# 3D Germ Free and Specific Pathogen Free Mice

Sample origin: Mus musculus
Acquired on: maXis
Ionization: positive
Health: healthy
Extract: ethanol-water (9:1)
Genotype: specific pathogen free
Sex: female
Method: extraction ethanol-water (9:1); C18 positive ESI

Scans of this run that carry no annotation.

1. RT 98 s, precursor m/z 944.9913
m/z 944.9884 (1000); m/z 792.8989 (277); m/z 735.5974 (358); m/z 718.8456 (283); m/z 710.3964 (333); m/z 452.8686 (321);
m/z 423.0126 (340); m/z 323.2621 (283); m/z 314.2336 (277); m/z 115.0388 (428)

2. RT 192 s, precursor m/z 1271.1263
m/z 1175.8710 (104); m/z 923.0098 (110); m/z 352.1129 (159); m/z 351.1157 (521); m/z 350.1154 (1000); m/z 333.0920 (103);
m/z 268.3002 (98); m/z 192.0527 (176); m/z 160.0452 (126); m/z 106.0641 (293)

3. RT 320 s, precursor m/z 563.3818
m/z 453.9819 (708); m/z 449.0273 (1000); m/z 448.2147 (974); m/z 415.1709 (708); m/z 355.1902 (823); m/z 331.2191 (696);
m/z 324.8832 (708); m/z 284.1636 (696); m/z 179.9513 (873); m/z 169.9763 (722)

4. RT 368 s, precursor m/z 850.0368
m/z 807.9875 (124); m/z 753.2514 (135); m/z 617.0184 (133); m/z 438.1910 (416); m/z 437.1904 (1000); m/z 368.1834 (113);
m/z 261.0208 (126); m/z 244.8769 (113); m/z 147.0607 (119); m/z 120.0843 (115)

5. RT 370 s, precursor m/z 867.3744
m/z 529.1329 (84); m/z 456.1618 (78); m/z 455.1686 (179); m/z 454.1696 (496); m/z 453.1665 (1000); m/z 452.1332 (74);
m/z 407.2142 (78); m/z 384.7132 (70); m/z 290.9120 (74); m/z 278.9205 (82)

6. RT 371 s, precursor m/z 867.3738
m/z 572.0756 (65); m/z 529.1515 (55); m/z 456.1744 (70); m/z 455.2370 (57); m/z 455.1732 (202); m/z 454.1671 (349);
m/z 453.2530 (54); m/z 453.1677 (1000); m/z 437.1938 (71); m/z 164.9194 (53)

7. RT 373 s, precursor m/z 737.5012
m/z 737.4950 (1000); m/z 699.2972 (179); m/z 673.0492 (168); m/z 638.7943 (160); m/z 602.2931 (190); m/z 600.6648 (154);
m/z 537.0722 (148); m/z 437.1901 (611); m/z 242.1870 (148); m/z 139.0746 (146)

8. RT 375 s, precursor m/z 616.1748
m/z 616.1729 (1000); m/z 614.1735 (65); m/z 598.8641 (66); m/z 558.1671 (141); m/z 557.2695 (56); m/z 557.1623 (312);
m/z 441.1389 (54); m/z 425.0757 (62); m/z 354.9430 (62); m/z 135.0051 (55)

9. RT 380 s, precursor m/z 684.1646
m/z 657.1711 (385); m/z 656.1636 (1000); m/z 638.2212 (201); m/z 616.1675 (223); m/z 612.1796 (294); m/z 595.1732 (448);
m/z 594.1647 (335); m/z 539.1503 (164); m/z 522.1354 (550); m/z 521.1375 (298)

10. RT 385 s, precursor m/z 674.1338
m/z 657.1675 (77); m/z 656.1714 (189); m/z 618.1795 (102); m/z 617.1741 (357); m/z 616.1759 (1000); m/z 614.1857 (63);
m/z 595.1685 (95); m/z 557.1574 (92); m/z 522.1472 (75); m/z 521.1407 (67)

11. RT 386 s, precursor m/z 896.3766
m/z 748.9965 (74); m/z 618.1808 (135); m/z 617.1740 (412); m/z 616.1810 (1000); m/z 615.1829 (91); m/z 614.1694 (98);
m/z 524.9799 (82); m/z 412.2236 (80); m/z 289.0298 (73); m/z 212.9061 (75)

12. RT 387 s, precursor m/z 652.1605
m/z 620.1727 (144); m/z 616.1722 (822); m/z 615.1768 (215); m/z 614.2527 (137); m/z 614.1744 (1000); m/z 607.9271 (151);
m/z 555.1633 (139); m/z 387.1498 (142); m/z 363.2340 (158); m/z 301.2206 (194)

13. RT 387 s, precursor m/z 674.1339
m/z 657.1576 (98); m/z 656.1707 (225); m/z 618.1752 (164); m/z 617.1821 (377); m/z 616.1746 (1000); m/z 615.1810 (86);
m/z 614.1752 (107); m/z 594.1647 (233); m/z 521.1397 (146); m/z 498.1432 (80)

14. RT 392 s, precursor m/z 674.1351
m/z 657.1678 (167); m/z 656.1672 (186); m/z 618.1833 (144); m/z 617.2380 (79); m/z 617.1797 (417); m/z 616.1779 (1000);
m/z 612.1772 (99); m/z 594.1646 (155); m/z 522.1398 (77); m/z 521.1456 (203)

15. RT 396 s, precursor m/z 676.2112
m/z 656.1624 (297); m/z 618.1917 (181); m/z 617.1792 (393); m/z 616.1741 (1000); m/z 612.2006 (177); m/z 594.1721 (212);
m/z 559.1587 (129); m/z 557.1693 (162); m/z 521.1293 (249); m/z 340.9722 (133)

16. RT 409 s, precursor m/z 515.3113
m/z 475.2127 (249); m/z 460.2444 (364); m/z 459.3121 (261); m/z 459.2490 (1000); m/z 459.1090 (232); m/z 415.1994 (170);
m/z 277.2099 (208); m/z 104.1054 (385); m/z 99.0451 (184); m/z 86.0933 (266)

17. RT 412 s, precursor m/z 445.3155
m/z 445.3144 (1000); m/z 402.1314 (104); m/z 400.2401 (110); m/z 365.1420 (108); m/z 326.0523 (102); m/z 313.1950 (106);
m/z 300.1863 (106); m/z 229.1367 (106); m/z 219.0996 (102); m/z 159.1176 (108)

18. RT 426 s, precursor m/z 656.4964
m/z 617.1827 (449); m/z 616.1752 (1000); m/z 612.9077 (145); m/z 555.2745 (188); m/z 513.1059 (125); m/z 481.1016 (131);
m/z 347.2223 (161); m/z 321.9450 (127); m/z 251.1947 (120); m/z 157.1131 (127)

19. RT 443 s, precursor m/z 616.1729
m/z 616.1745 (1000); m/z 614.1880 (113); m/z 558.1620 (181); m/z 557.3362 (89); m/z 557.1649 (369); m/z 361.1905 (81);
m/z 269.9728 (73); m/z 247.2057 (76); m/z 189.0142 (72); m/z 89.0584 (70)

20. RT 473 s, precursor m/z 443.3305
m/z 443.3340 (1000); m/z 399.2224 (134); m/z 385.2196 (139); m/z 311.1857 (119); m/z 301.1685 (134); m/z 258.1349 (110);
m/z 241.0407 (114); m/z 213.1148 (94); m/z 187.9581 (123); m/z 159.1074 (98)

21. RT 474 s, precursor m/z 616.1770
m/z 616.1738 (1000); m/z 614.1754 (197); m/z 558.1661 (176); m/z 557.8058 (125); m/z 557.1653 (406); m/z 334.9856 (151);
m/z 269.0103 (125); m/z 133.9674 (120); m/z 123.0782 (161); m/z 70.0817 (149)

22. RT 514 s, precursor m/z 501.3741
m/z 501.3735 (1000); m/z 387.8306 (114); m/z 335.2296 (112); m/z 283.2931 (120); m/z 255.2338 (147); m/z 191.1055 (143);
m/z 133.0327 (161); m/z 127.1136 (122); m/z 124.0484 (107); m/z 87.0440 (112)

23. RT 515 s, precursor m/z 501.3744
m/z 501.3750 (1000); m/z 499.3523 (102); m/z 443.2120 (123); m/z 437.2478 (123); m/z 307.2603 (100); m/z 307.0722 (119);
m/z 214.0562 (130); m/z 145.1001 (117); m/z 142.9341 (119); m/z 113.0539 (104)

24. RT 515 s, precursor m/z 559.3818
m/z 559.3796 (1000); m/z 517.7445 (152); m/z 382.1904 (152); m/z 349.2323 (140); m/z 342.3165 (143); m/z 259.9235 (140);
m/z 257.2129 (154); m/z 255.0686 (133); m/z 216.9219 (159); m/z 146.1677 (186)

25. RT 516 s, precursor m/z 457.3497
m/z 457.3507 (1000); m/z 455.2319 (133); m/z 370.0315 (156); m/z 276.9549 (117); m/z 195.1552 (117); m/z 184.8831 (115);
m/z 176.0605 (147); m/z 155.0639 (120); m/z 147.0485 (156); m/z 124.9355 (156)

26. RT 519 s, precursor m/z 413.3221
m/z 413.3231 (1000); m/z 372.3370 (94); m/z 370.2303 (118); m/z 302.1352 (103); m/z 269.1830 (96); m/z 241.0808 (96);
m/z 183.8439 (90); m/z 102.0327 (120); m/z 80.9454 (89); m/z 60.8968 (120)

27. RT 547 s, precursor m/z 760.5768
m/z 758.5546 (117); m/z 623.5081 (95); m/z 503.3178 (92); m/z 347.2809 (86); m/z 269.8880 (101); m/z 201.1262 (95);
m/z 185.0713 (110); m/z 184.1041 (114); m/z 184.0721 (1000); m/z 125.1021 (104)

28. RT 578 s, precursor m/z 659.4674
m/z 659.4638 (1000); m/z 616.1690 (208); m/z 607.3922 (458); m/z 551.3273 (668); m/z 495.2670 (962); m/z 439.2003 (213);
m/z 401.3859 (166); m/z 337.0588 (171); m/z 200.1155 (201); m/z 162.9085 (175)

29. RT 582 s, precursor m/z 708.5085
m/z 665.4610 (186); m/z 664.4488 (182); m/z 663.4473 (987); m/z 608.3856 (1000); m/z 607.3927 (623); m/z 553.3257 (174);
m/z 552.3192 (491); m/z 551.3271 (619); m/z 495.2619 (377); m/z 184.0723 (227)

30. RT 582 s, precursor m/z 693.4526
m/z 693.4517 (1000); m/z 691.4507 (259); m/z 690.4730 (194); m/z 607.3740 (167); m/z 552.3204 (178); m/z 437.2177 (223);
m/z 296.2932 (167); m/z 205.1578 (167); m/z 201.1262 (167); m/z 140.0916 (209)

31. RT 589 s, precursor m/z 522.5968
m/z 522.5958 (1000); m/z 384.9780 (120); m/z 299.3499 (125); m/z 297.2968 (118); m/z 293.1707 (120); m/z 282.9584 (120);
m/z 216.9100 (116); m/z 208.9163 (134); m/z 201.8656 (122); m/z 133.0969 (118)

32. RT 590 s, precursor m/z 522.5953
m/z 522.5961 (1000); m/z 510.4021 (114); m/z 507.1111 (166); m/z 477.1497 (129); m/z 419.1819 (153); m/z 285.8076 (116);
m/z 272.9926 (159); m/z 268.2998 (123); m/z 177.0747 (120); m/z 132.0987 (148)

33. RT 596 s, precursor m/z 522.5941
m/z 522.5958 (1000); m/z 503.1308 (131); m/z 359.1159 (152); m/z 351.1332 (129); m/z 296.3584 (121); m/z 270.3226 (155);
m/z 258.8446 (145); m/z 221.9985 (174); m/z 130.0982 (143); m/z 97.0668 (131)

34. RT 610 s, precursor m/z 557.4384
m/z 557.4411 (1000); m/z 515.4226 (172); m/z 330.0525 (125); m/z 285.8134 (113); m/z 284.8111 (231); m/z 223.8953 (149);
m/z 196.9785 (119); m/z 168.1361 (166); m/z 120.9222 (157); m/z 115.0751 (110)

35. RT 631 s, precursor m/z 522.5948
m/z 522.5965 (1000); m/z 433.3410 (81); m/z 354.0747 (86); m/z 296.3449 (78); m/z 278.9734 (82); m/z 270.3170 (189);
m/z 268.3164 (82); m/z 190.8984 (86); m/z 184.8907 (110); m/z 83.0859 (95)

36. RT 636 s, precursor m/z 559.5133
m/z 559.5100 (1000); m/z 557.4708 (250); m/z 557.4133 (222); m/z 402.2232 (133); m/z 401.3227 (127); m/z 361.1646 (133);
m/z 251.1409 (175); m/z 183.0633 (131); m/z 156.9809 (133); m/z 106.9664 (188)

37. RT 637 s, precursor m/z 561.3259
m/z 561.3237 (377); m/z 559.5152 (1000); m/z 559.3829 (240); m/z 558.4213 (91); m/z 443.5428 (95); m/z 310.3135 (134);
m/z 250.9644 (91); m/z 186.1530 (103); m/z 151.0969 (107); m/z 139.0443 (94)

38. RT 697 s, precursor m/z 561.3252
m/z 559.5203 (1000); m/z 559.4423 (203); m/z 559.3830 (717); m/z 515.3107 (213); m/z 457.3420 (143); m/z 287.1500 (140);
m/z 285.0452 (143); m/z 243.8479 (143); m/z 198.2077 (140); m/z 144.0722 (163)

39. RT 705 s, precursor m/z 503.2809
m/z 503.2831 (1000); m/z 500.4104 (137); m/z 500.3254 (181); m/z 458.3145 (160); m/z 457.2757 (130); m/z 443.3248 (160);
m/z 250.9674 (132); m/z 248.0034 (134); m/z 168.0715 (261); m/z 150.9283 (127)

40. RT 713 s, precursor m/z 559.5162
m/z 559.5131 (1000); m/z 421.8144 (193); m/z 226.9573 (162); m/z 224.0880 (147); m/z 220.8975 (135); m/z 216.9483 (242);
m/z 216.9245 (166); m/z 214.1080 (132); m/z 135.0761 (135); m/z 87.0437 (135)

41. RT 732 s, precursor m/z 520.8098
m/z 518.4415 (513); m/z 385.1725 (635); m/z 327.0397 (548); m/z 252.9615 (617); m/z 226.9532 (991); m/z 216.9239 (1000);
m/z 193.0226 (565); m/z 135.0024 (548); m/z 124.0947 (548); m/z 120.9876 (600)

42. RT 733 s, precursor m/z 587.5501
m/z 587.5482 (1000); m/z 585.5403 (150); m/z 585.4828 (173); m/z 315.1652 (152); m/z 256.9106 (146); m/z 178.1243 (146);
m/z 158.9759 (164); m/z 132.9871 (152); m/z 107.9763 (166); m/z 90.9741 (159)

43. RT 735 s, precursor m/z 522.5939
m/z 522.5908 (1000); m/z 441.3503 (154); m/z 381.3214 (235); m/z 358.1436 (152); m/z 327.2871 (147); m/z 301.9202 (154);
m/z 268.2927 (152); m/z 253.0052 (216); m/z 216.9245 (299); m/z 162.9969 (156)

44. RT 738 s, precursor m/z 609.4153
m/z 609.4114 (1000); m/z 441.2289 (160); m/z 311.2381 (169); m/z 244.2205 (185); m/z 226.9571 (181); m/z 202.9797 (143);
m/z 173.0846 (141); m/z 117.0881 (150); m/z 96.9218 (139); m/z 87.0401 (169)

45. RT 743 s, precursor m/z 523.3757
m/z 523.3763 (1000); m/z 476.4467 (295); m/z 308.9735 (300); m/z 289.1613 (285); m/z 258.2787 (352); m/z 243.8512 (357);
m/z 227.9599 (285); m/z 148.9372 (404); m/z 88.9984 (300); m/z 60.0774 (280)

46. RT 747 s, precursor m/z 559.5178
m/z 559.5179 (1000); m/z 513.0836 (157); m/z 424.3186 (167); m/z 294.9405 (160); m/z 230.0800 (176); m/z 226.9525 (232);
m/z 216.9235 (195); m/z 176.0635 (171); m/z 158.9595 (164); m/z 126.1028 (181)

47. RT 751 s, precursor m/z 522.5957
m/z 522.5921 (1000); m/z 503.2768 (113); m/z 401.2260 (119); m/z 381.3971 (127); m/z 286.9913 (115); m/z 284.9559 (113);
m/z 269.1793 (115); m/z 250.0828 (125); m/z 249.9382 (119); m/z 216.9224 (168)

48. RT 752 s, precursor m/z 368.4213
m/z 368.4215 (1000); m/z 365.0791 (85); m/z 350.3346 (91); m/z 327.1605 (73); m/z 324.3271 (255); m/z 183.1778 (179);
m/z 176.0622 (92); m/z 163.0093 (95); m/z 161.1138 (104); m/z 128.0986 (83)

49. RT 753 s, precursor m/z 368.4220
m/z 368.4203 (1000); m/z 349.3197 (77); m/z 325.3217 (93); m/z 324.3245 (289); m/z 270.0435 (67); m/z 193.0550 (68);
m/z 175.0298 (74); m/z 149.1331 (85); m/z 81.0666 (73); m/z 64.8845 (76)

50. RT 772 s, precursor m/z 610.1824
m/z 357.0669 (332); m/z 356.0713 (413); m/z 355.0700 (1000); m/z 299.0633 (262); m/z 285.0090 (238); m/z 281.0509 (172);
m/z 267.0005 (149); m/z 239.0946 (374); m/z 221.0816 (138); m/z 149.0453 (234)

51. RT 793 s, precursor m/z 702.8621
m/z 430.9115 (217); m/z 362.9255 (332); m/z 295.9301 (68); m/z 294.9839 (79); m/z 294.9365 (133); m/z 283.8080 (67);
m/z 226.9499 (1000); m/z 216.9243 (67); m/z 158.9630 (353); m/z 63.0547 (74)

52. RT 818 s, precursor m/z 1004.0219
m/z 945.1099 (183); m/z 944.9791 (287); m/z 943.9896 (1000); m/z 871.1320 (169); m/z 829.6986 (166); m/z 594.7694 (157);
m/z 308.8998 (159); m/z 282.8812 (152); m/z 261.9365 (259); m/z 162.1456 (159)
